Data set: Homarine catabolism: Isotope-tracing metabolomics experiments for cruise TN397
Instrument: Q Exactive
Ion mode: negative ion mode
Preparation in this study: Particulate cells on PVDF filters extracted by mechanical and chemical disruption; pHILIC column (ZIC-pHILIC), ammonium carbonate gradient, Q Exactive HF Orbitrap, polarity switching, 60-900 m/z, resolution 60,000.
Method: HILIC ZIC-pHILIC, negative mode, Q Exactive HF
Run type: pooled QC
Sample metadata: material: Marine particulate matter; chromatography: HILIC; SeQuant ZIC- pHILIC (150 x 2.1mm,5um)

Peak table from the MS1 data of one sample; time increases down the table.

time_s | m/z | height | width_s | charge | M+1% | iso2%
173 | 94.0399 | 1.8e5 | 22 | - | - | -
173 | 117.0191 | 1.0e5 | 12 | - | - | -
173 | 166.0615 | 9.0e4 | 12 | - | - | -
173 | 126.0663 | 9.0e4 | 6 | - | - | -
173 | 93.0195 | 8.4e4 | 13 | - | - | -
173 | 125.0710 | 8.3e4 | 25 | - | - | -
173 | 187.0730 | 7.9e4 | 9 | - | - | -
173 | 179.0568 | 7.8e4 | 12 | - | - | -
173 | 137.0711 | 7.3e4 | 48 | - | - | -
173 | 178.0615 | 7.2e4 | 17 | - | - | -
173 | 134.0462 | 6.0e4 | 17 | - | - | -
173 | 239.1400 | 5.1e4 | 24 | - | - | -
173 | 143.0706 | 4.1e4 | 7 | - | - | -
174 | 96.9837 | 4.7e4 | 7 | - | - | -
175 | 95.9750 | 5.9e4 | 46 | - | - | -
175 | 119.0478 | 5.4e4 | 6 | - | - | -
176 | 213.0890 | 1.2e5 | 17 | - | - | -
176 | 115.0291 | 8.7e4 | 22 | - | - | -
176 | 199.0733 | 8.3e4 | 33 | - | - | -
176 | 68.0242 | 8.0e4 | 40 | - | - | -
176 | 211.0734 | 7.5e4 | 34 | - | - | -
176 | 201.0889 | 7.4e4 | 30 | - | - | -
176 | 230.1047 | 6.8e4 | 16 | - | - | -
176 | 229.0841 | 6.6e4 | 10 | - | - | -
176 | 237.0893 | 6.3e4 | 13 | - | - | -
176 | 154.0614 | 5.9e4 | 24 | - | - | -
176 | 241.0838 | 5.7e4 | 21 | - | - | -
176 | 176.0459 | 5.2e4 | 7 | - | - | -
176 | 99.0553 | 5.1e4 | 17 | - | - | -
176 | 193.0725 | 4.8e4 | 9 | - | - | -
176 | 141.0660 | 4.2e4 | 13 | - | - | -
176 | 222.9698 | 4.1e4 | 26 | - | - | -
176 | 109.9409 | 3.9e4 | 4 | - | - | -
177 | 152.0457 | 1.7e5 | 4 | - | - | -
177 | 137.0459 | 1.2e5 | 19 | - | - | -
177 | 96.0080 | 1.1e5 | 25 | - | - | -
177 | 61.0038 | 1.0e5 | 27 | - | - | -
177 | 176.0823 | 9.1e4 | 26 | - | - | -
177 | 134.0588 | 8.5e4 | 17 | - | - | -
177 | 126.0299 | 6.2e4 | 14 | - | - | -
177 | 218.1045 | 6.0e4 | 22 | - | - | -
177 | 159.0304 | 5.7e4 | 17 | - | - | -
177 | 185.0460 | 4.3e4 | 6 | - | - | -
178 | 133.9908 | 1.3e5 | 19 | - | - | -
178 | 129.0296 | 3.9e4 | 10 | - | - | -
178 | 226.9724 | 3.7e4 | 10 | - | - | -
179 | 80.0242 | 8.7e4 | 28 | - | - | -
179 | 85.0032 | 5.1e4 | 13 | - | - | -
179 | 336.3275 | 7.1e4 | 38 | - | - | -
180 | 228.0887 | 5.1e4 | 23 | - | - | -
181 | 139.0616 | 4.3e4 | 6 | - | - | -
183 | 109.9409 | 5.7e4 | 12 | - | - | -
183 | 117.0548 | 3.8e4 | 5 | - | - | -
184 | 211.9121 | 5.5e4 | 12 | - | - | -
184 | 115.0058 | 4.9e4 | 9 | - | - | -
184 | 189.0889 | 4.5e4 | 7 | - | - | -
185 | 115.0502 | 8.4e4 | 33 | - | - | -
185 | 93.0002 | 6.2e4 | 8 | - | - | -
185 | 97.0087 | 5.5e4 | 22 | - | - | -
185 | 249.1780 | 5.3e4 | 10 | - | - | -
185 | 105.9824 | 5.1e4 | 5 | - | - | -
185 | 106.0968 | 4.9e4 | 19 | - | - | -
185 | 97.0032 | 4.7e4 | 25 | - | - | -
185 | 187.0979 | 4.2e4 | 7 | - | - | -
186 | 111.0189 | 2.2e5 | 7 | - | - | -
186 | 112.0506 | 2.0e5 | 5 | - | - | -
186 | 176.0572 | 7.5e4 | 19 | - | - | -
186 | 68.0242 | 7.3e4 | 8 | - | - | -
186 | 248.7662 | 6.7e4 | 22 | - | - | -
186 | 110.0712 | 4.8e4 | 14 | - | - | -
186 | 137.0540 | 4.6e4 | 19 | - | - | -
187 | 125.0346 | 4.5e5 | 23 | - | - | -
187 | 61.9695 | 5.4e4 | 5 | - | - | -
187 | 165.0405 | 4.5e4 | 5 | - | - | -
189 | 93.0196 | 7.5e4 | 17 | - | - | -
189 | 121.0590 | 7.0e4 | 39 | - | - | -
189 | 147.0556 | 5.0e4 | 5 | - | - | -
189 | 152.0821 | 4.6e4 | 6 | - | - | -
189 | 109.0509 | 1.4e5 | 5 | - | - | -
189 | 146.0463 | 9.5e4 | 47 | - | - | -
189 | 187.0733 | 8.4e4 | 5 | - | - | -
189 | 83.0433 | 7.5e4 | 51 | - | - | -
189 | 158.9338 | 5.9e4 | 35 | - | - | -
189 | 149.0542 | 5.8e4 | 6 | - | - | -
189 | 170.0465 | 5.6e4 | 15 | - | - | -
190 | 112.9846 | 4.4e4 | 8 | - | - | -
190 | 115.0026 | 4.2e4 | 9 | - | - | -
190 | 149.0712 | 4.0e4 | 6 | - | - | -
190 | 237.0893 | 3.8e4 | 5 | - | - | -
191 | 136.9905 | 5.7e4 | 18 | - | - | -
192 | 199.1700 | 6.8e4 | 29 | - | - | -
193 | 117.0193 | 1.1e5 | 17 | - | - | -
194 | 93.0447 | 1.1e5 | 51 | - | - | -
194 | 99.0440 | 7.0e4 | 10 | - | - | -
194 | 61.0431 | 5.8e4 | 6 | - | - | -
194 | 152.0345 | 4.3e4 | 6 | - | - | -
196 | 157.0114 | 5.8e4 | 23 | - | - | -
196 | 117.0199 | 5.6e4 | 4 | - | - | -
196 | 473.2829 | 5.3e4 | 5 | - | - | -
196 | 243.0999 | 4.5e4 | 5 | - | - | -
